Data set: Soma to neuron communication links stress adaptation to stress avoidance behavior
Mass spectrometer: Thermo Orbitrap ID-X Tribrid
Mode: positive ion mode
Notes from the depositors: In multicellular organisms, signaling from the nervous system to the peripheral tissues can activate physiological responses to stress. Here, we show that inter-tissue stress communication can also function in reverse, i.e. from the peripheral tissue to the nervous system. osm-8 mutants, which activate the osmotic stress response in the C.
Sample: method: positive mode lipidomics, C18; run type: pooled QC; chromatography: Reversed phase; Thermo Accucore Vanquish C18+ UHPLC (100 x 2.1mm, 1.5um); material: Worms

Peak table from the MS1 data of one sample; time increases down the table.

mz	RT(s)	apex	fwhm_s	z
714.5067	621	7.9e5	11	1
1472.0687	621	1.7e5	9	1
503.8869	623	1.5e5	11	2
1006.7666	623	1.5e5	11	1
808.5458	624	7.0e5	9	1
733.5852	624	5.2e5	9	1
726.5071	624	3.8e5	11	1
858.5995	624	2.1e5	15	1
925.6995	624	1.5e5	20	1
819.5743	626	3.6e5	11	2
846.5400	626	2.3e5	11	-
895.6893	626	2.1e5	21	-
909.7055	626	1.8e5	8	1
740.5225	627	1.4e6	18	1
706.5381	627	8.1e5	8	1
808.6244	627	4.5e5	12	1
851.6344	627	3.5e5	8	-
808.5225	627	2.2e5	23	-
730.5379	629	3.5e5	9	1
746.6509	629	3.0e5	8	1
1484.0692	629	2.6e5	11	1
779.5553	629	1.7e5	6	-
421.4404	630	3.0e5	6	1
439.4508	630	1.6e5	6	-
768.5540	632	6.9e5	9	1
1446.0536	632	1.9e5	6	1
441.4301	633	1.7e6	9	1
830.6280	633	3.1e5	15	1
805.5724	633	2.0e5	11	-
790.5380	635	7.6e5	11	1
770.6064	635	5.4e5	14	1
770.5092	635	3.4e5	11	1
771.6093	635	3.3e5	8	-
816.5516	636	5.4e5	14	1
1464.1005	636	5.2e5	9	1
857.6752	636	2.6e5	11	1
782.0605	636	2.3e5	11	-
732.5966	636	2.1e5	12	1
1166.8431	636	1.7e5	8	2
732.5192	636	1.5e5	9	-
690.5072	638	3.4e5	8	1
1470.1932	638	3.2e5	8	1
737.6408	640	1.0e6	9	-
760.6284	640	7.3e5	9	1
852.6216	640	3.5e5	15	1
904.5901	640	2.2e5	9	1
738.6030	640	1.6e5	6	-
1476.2879	640	1.5e5	6	-
790.6068	641	4.8e5	18	1
1484.0699	641	3.0e5	8	1
388.2695	643	2.1e5	23	-
756.5547	644	4.5e5	11	1
739.5979	644	3.6e5	9	1
1472.0702	644	3.1e5	11	1
302.1963	644	2.4e5	21	-
334.2225	644	2.4e5	12	-
736.4888	644	1.9e5	6	-
348.2382	644	1.9e5	20	-
664.4913	644	1.7e5	8	-
390.2488	646	3.1e5	23	-
404.2644	646	2.7e5	23	1
408.2592	646	2.5e5	21	-
448.2906	646	2.3e5	26	-
392.2645	646	1.8e5	20	-
1490.1156	647	3.7e5	8	1
1498.0845	647	3.5e5	8	1
762.5049	647	1.7e5	9	-
789.5748	647	1.5e5	8	-
816.6226	649	1.6e6	11	1
759.5276	649	1.5e5	9	-
1492.0384	650	2.6e5	8	1
792.5739	650	1.8e5	6	-
758.5331	650	1.6e5	9	1
892.6536	652	6.4e5	11	1
856.5825	652	5.6e5	11	1
792.5926	653	6.1e5	9	1
720.5543	653	5.8e5	12	1
854.6378	653	3.3e5	12	1
774.5043	655	7.5e5	9	1
1480.0388	655	1.7e5	8	1
728.5228	656	1.0e6	11	1
436.3422	656	4.9e5	21	-
641.3031	656	3.8e5	8	-
804.5519	656	3.1e5	8	1
840.6231	656	2.9e5	8	1
1006.7668	656	2.8e5	8	1
288.2534	656	2.7e5	23	-
380.2279	656	2.6e5	85	-
413.2662	656	2.5e5	21	-
866.6382	658	1.5e6	9	1
654.5096	658	8.5e5	9	1
751.6199	658	6.2e5	8	1
808.5350	658	3.3e5	9	1
895.6919	658	1.5e5	6	1
586.4386	659	1.7e6	9	1
631.4969	659	3.8e5	8	1
673.5430	659	3.0e5	9	1
644.4922	659	2.0e5	8	1
756.5539	661	1.2e6	9	1
820.6255	661	5.7e5	14	1
